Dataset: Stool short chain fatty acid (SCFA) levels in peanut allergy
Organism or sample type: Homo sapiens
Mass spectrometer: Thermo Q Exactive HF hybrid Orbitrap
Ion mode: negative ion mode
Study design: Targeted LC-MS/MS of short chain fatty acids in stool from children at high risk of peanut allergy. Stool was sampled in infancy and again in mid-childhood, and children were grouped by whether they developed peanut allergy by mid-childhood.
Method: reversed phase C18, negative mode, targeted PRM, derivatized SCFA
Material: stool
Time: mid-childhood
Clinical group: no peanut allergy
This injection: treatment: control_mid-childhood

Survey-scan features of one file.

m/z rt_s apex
170.9868 443 9.6e3
190.9929 443 6.9e3
159.0656 443 6.6e3
384.9949 443 5.9e3
174.8284 443 5.4e3
332.1217 443 2.3e4
334.1187 443 7.9e3
233.0045 443 6.6e3
364.1326 443 6.2e3
355.0041 443 5.4e3
359.1407 444 2.2e4
218.9633 444 6.4e3
393.0359 444 5.8e3
340.0225 444 1.4e4
164.8355 444 7.9e3
277.9954 444 7.3e3
313.0123 444 6.9e3
314.8513 444 6.3e3
190.9933 444 6.3e3
263.8560 444 5.5e3
395.0348 445 7.5e3
256.8223 445 6.1e3
186.9336 445 5.8e3
293.1261 445 9.6e3
222.9836 445 5.9e3
174.8284 445 7.4e3
236.8779 445 5.9e3
193.0503 446 5.7e3
161.9022 446 5.4e3
242.8747 446 5.8e3
174.9979 446 7.5e3
262.8926 446 5.5e3
213.8796 446 5.7e3
171.9312 447 7.1e3
345.0385 447 6.0e3
224.0676 447 1.8e4
168.9804 447 6.1e3
235.9903 447 1.6e4
210.0518 447 8.4e3
168.9055 447 6.1e3
325.0981 448 1.1e4
212.9107 448 6.7e3
256.8466 448 6.1e3
193.9318 449 9.4e3
265.0111 449 6.9e3
359.1144 449 7.7e3
237.8977 449 6.5e3
190.9932 449 8.1e3
184.8968 449 6.5e3
233.0042 449 5.9e3
236.8779 449 5.8e3
313.1088 449 1.1e4
259.9341 449 8.8e3
436.8779 449 6.6e3
271.0415 449 6.6e3
235.1204 449 5.9e3
252.9963 449 5.7e3
207.0049 450 7.2e3
196.8945 450 6.2e3
292.9094 450 5.3e3
185.0815 450 6.2e3
281.0258 450 7.8e3
322.1958 450 5.7e3
235.9905 450 1.7e4
363.0777 450 1.4e4
193.0503 450 5.6e3
174.8284 450 5.5e3
378.1678 451 7.1e3
185.0063 451 6.8e3
205.0117 451 5.6e3
174.9969 451 7.2e3
257.9193 451 7.0e3
172.8297 451 1.3e4
170.9865 451 1.0e4
319.1668 451 9.5e3
265.0309 451 6.0e3
305.0070 451 5.4e3
166.0139 452 2.1e4
235.8635 452 1.5e4
199.0021 452 6.3e3
326.9892 452 6.0e3
172.9291 452 5.7e3
158.0816 452 5.6e3
190.9932 452 7.6e3
233.9106 452 6.1e3
155.0118 452 6.1e3
345.0385 452 5.9e3
219.8454 453 1.5e4
218.9633 453 7.0e3
481.1002 453 1.1e4
253.8271 453 7.2e3
243.0096 453 5.8e3
262.9764 453 1.7e4
179.0345 453 1.3e4
373.0112 453 6.3e3
259.8563 453 6.1e3
337.8894 453 5.7e3
269.8454 453 8.5e3
194.0567 453 8.0e3
154.0138 453 6.2e3
164.8355 453 6.2e3
313.0123 453 6.1e3
305.9183 453 5.9e3
259.8974 454 5.8e3
257.9192 454 5.6e3
208.0361 454 9.7e3
367.1879 454 9.4e3
287.0889 454 5.6e3
160.9821 454 5.5e3
190.9933 455 7.7e3
235.9904 455 1.6e4
237.8976 455 5.9e3
429.8603 455 5.9e3
242.8748 455 7.1e3
174.9969 455 7.1e3
253.0308 455 6.7e3
378.1679 455 6.6e3
292.0067 455 6.0e3
230.9090 456 7.7e3
318.8754 456 6.2e3
249.0194 457 8.6e3
384.9949 457 6.7e3
174.9979 457 6.5e3
195.0247 457 6.5e3
274.9965 457 1.4e4
181.0113 457 5.9e3
288.9009 457 5.6e3
252.9963 457 5.5e3
332.9226 457 5.4e3
152.9777 457 8.7e3
387.0106 458 6.3e3
257.9193 458 6.1e3
235.9905 458 1.5e4
175.9682 458 6.9e3
158.0816 458 6.0e3
204.9891 458 6.0e3
240.0450 458 5.8e3
324.9935 458 5.6e3
242.8749 458 5.7e3
222.8992 459 6.0e3
243.0095 459 5.4e3
256.8223 459 5.5e3
174.9979 459 7.6e3
190.9933 459 8.7e3
395.0354 460 6.3e3
257.9193 460 6.0e3
161.9023 460 5.6e3
315.8337 460 1.1e4
185.0273 460 5.7e3
198.9225 460 1.2e4
235.9911 461 1.6e4
172.8315 461 5.8e3
194.9055 461 8.9e3
364.1887 461 6.2e3
229.9373 461 7.5e3
318.8754 461 7.2e3
368.9998 461 5.6e3
329.0072 462 5.5e3
194.0568 462 5.4e3
252.9962 462 5.4e3
264.9877 462 5.4e3
331.0029 462 5.6e3
424.8190 463 5.5e3
161.9129 463 6.6e3
241.0390 463 2.0e4
181.0113 463 6.3e3
173.9441 463 6.3e3
174.8285 463 6.2e3
252.9965 463 5.5e3
209.9211 463 1.7e4
223.0284 463 1.5e4
332.9226 463 5.5e3
171.1021 464 2.0e4
179.0709 464 5.5e3
235.9907 464 1.6e4
305.0071 464 5.6e3
174.9968 464 7.1e3
212.9107 464 5.9e3
171.9312 464 6.2e3
256.0499 464 5.7e3
155.9307 465 6.1e3
159.9384 465 1.1e4
179.8414 465 5.7e3
314.8745 465 5.7e3
235.0201 465 6.9e3
291.8841 465 6.2e3
208.8370 465 5.5e3
209.9211 466 1.8e4
320.8914 466 9.0e3
185.9685 466 5.6e3
226.9006 466 7.1e3
212.9108 466 5.9e3
190.9933 466 8.5e3
236.9792 466 7.6e3
324.9936 466 6.9e3
160.9148 466 5.9e3
361.0137 466 5.6e3
266.9252 466 5.4e3
218.9823 467 5.4e3
235.9904 467 1.6e4
174.9970 467 7.3e3
297.0371 467 6.5e3
301.0486 467 5.8e3
313.8724 467 5.5e3
219.0450 467 8.6e3
295.8822 467 6.0e3
311.8754 468 7.9e3
155.9308 468 6.2e3
329.0071 468 5.8e3
213.0154 468 2.2e4
271.0416 468 6.0e3
174.9970 468 8.6e3
345.0386 468 6.1e3
436.8780 469 5.6e3
189.1129 469 2.3e4
320.0870 469 7.0e3
338.1596 469 6.6e3
190.0014 469 6.4e3
315.0953 469 1.1e4
186.9984 469 6.8e3
218.9633 469 6.2e3
288.0762 469 9.8e3
348.9900 469 7.5e3
202.9935 469 6.2e3
429.8605 469 5.8e3
207.0049 469 5.7e3
236.8780 470 5.6e3
273.0008 470 5.6e3
370.8872 470 5.7e3
159.8862 470 5.6e3
170.9869 470 1.3e4
202.1164 471 6.2e3
231.0088 471 5.8e3
317.9456 471 5.7e3
291.8655 471 5.5e3
319.9267 471 9.1e3
256.8467 471 5.9e3
222.9836 471 6.3e3
308.1450 472 1.4e4
226.9007 472 6.0e3
329.0072 472 5.7e3
259.8564 472 5.4e3
209.9211 472 1.8e4
235.9897 472 1.6e4
343.0901 472 9.6e3
174.9971 472 7.4e3
339.9844 472 6.8e3
313.0988 472 1.2e4
316.0711 472 1.1e4
286.0797 472 1.0e4
258.8194 472 5.5e3
329.9556 473 1.9e4
305.1261 473 6.4e3
384.9950 473 6.2e3
226.8999 473 6.1e3
273.0635 473 2.1e4
218.9634 473 6.6e3
179.8414 473 6.2e3
222.8992 473 5.6e3
479.2660 473 1.4e4
321.9238 473 1.1e4
322.9983 473 8.6e3
190.9933 473 8.5e3
164.0347 473 7.3e3
179.0709 473 5.5e3
202.9935 473 5.4e3
194.0568 474 1.3e4
218.9823 474 5.9e3
352.8728 474 5.3e3
209.9210 474 1.5e4
247.0840 474 1.3e4
395.0354 474 6.8e3
293.0898 474 1.1e4
327.8598 474 6.8e3
174.9967 474 7.1e3
338.0096 474 6.2e3
218.9884 475 9.4e3
242.8748 475 6.3e3
168.9804 475 6.1e3
387.0106 475 5.5e3
271.0415 475 6.8e3
195.9243 475 5.6e3
314.8745 475 5.5e3
209.9210 475 1.5e4
264.9877 476 7.5e3
266.9482 476 1.0e4
206.0069 476 1.0e4
223.0916 476 9.5e3
257.9193 476 7.0e3
172.8315 476 6.7e3
277.9955 476 5.8e3
313.0123 476 5.7e3
227.0112 476 5.5e3
310.8876 476 1.2e4
442.8948 476 8.1e3
233.0045 476 7.9e3
201.0151 476 1.9e4
286.0838 476 1.8e4
252.0128 476 1.7e4
308.8906 476 1.7e4
242.0339 476 9.2e3
326.9891 476 6.7e3
305.9183 476 6.4e3
273.0007 476 5.6e3
332.0895 477 8.8e3
291.8842 477 5.9e3
193.0867 477 1.7e4
239.0926 477 9.5e3
218.9886 477 1.2e4
220.0727 477 1.1e4
311.1693 477 7.8e3
158.0816 477 6.2e3
190.9933 478 8.7e3
292.0068 478 7.2e3
256.8467 478 5.8e3
175.0182 478 5.7e3
256.8899 479 9.5e3
160.9821 479 6.2e3
154.0139 479 5.7e3
345.0385 479 5.6e3
231.0087 479 5.4e3
209.9210 479 1.7e4
215.1288 479 1.5e4
317.0233 479 6.3e3
217.8838 479 5.5e3
185.0815 479 1.3e4
187.0184 479 8.9e3
226.9008 479 6.6e3
222.9837 479 5.4e3
235.9904 479 1.5e4
174.9979 479 6.9e3
355.0206 479 6.3e3
331.9527 480 1.4e4
319.0227 480 7.5e3
307.9169 480 5.5e3
310.0019 480 7.3e3
236.7588 480 6.2e3
230.9862 481 1.7e4
155.9308 481 7.9e3
353.0249 481 7.1e3
207.8780 481 6.7e3
417.0013 481 6.3e3
218.9823 481 5.9e3
207.0249 481 5.4e3
229.1323 481 2.1e4
325.1848 481 1.8e4
209.9212 481 1.5e4
293.0064 481 6.4e3
305.0071 481 6.3e3
233.9106 481 5.5e3
181.0113 481 5.4e3
165.0187 481 2.1e4
234.7616 481 1.7e4
351.0090 481 1.6e4
275.9065 481 9.3e3
297.0371 481 8.2e3
159.1020 481 7.7e3
355.8624 481 6.6e3
164.0347 481 5.9e3
303.0078 481 1.3e4
214.9948 481 1.3e4
190.9934 481 1.2e4
175.9682 481 6.1e3
173.9441 481 5.7e3
237.1323 482 1.8e4
315.0279 482 1.8e4
235.9917 482 1.5e4
289.0321 482 1.5e4
288.9921 483 1.7e4
301.1236 483 1.7e4
299.0164 483 1.6e4
427.9891 483 1.6e4
263.1564 483 2.4e4
220.9131 483 2.2e4
353.1300 483 2.2e4
235.8618 483 1.8e4
304.9871 483 1.5e4
335.0342 484 2.3e4
289.1004 484 2.3e4
263.0057 484 2.0e4
223.0739 484 1.8e4
324.9934 484 1.7e4
230.7663 484 2.5e4
307.0318 484 2.2e4
484.1806 484 1.8e4
193.0090 484 2.1e4
218.9888 484 1.8e4
381.0199 484 1.6e4
294.0986 485 2.4e4
268.9859 485 2.4e4
232.9350 485 2.3e4
235.9899 485 1.8e4
361.9986 485 1.7e4
164.8951 485 1.3e4
223.0858 485 2.4e4
446.9067 485 1.9e4
336.9935 485 1.6e4
361.8729 485 1.6e4
196.9840 485 1.9e4
160.8921 485 1.8e4
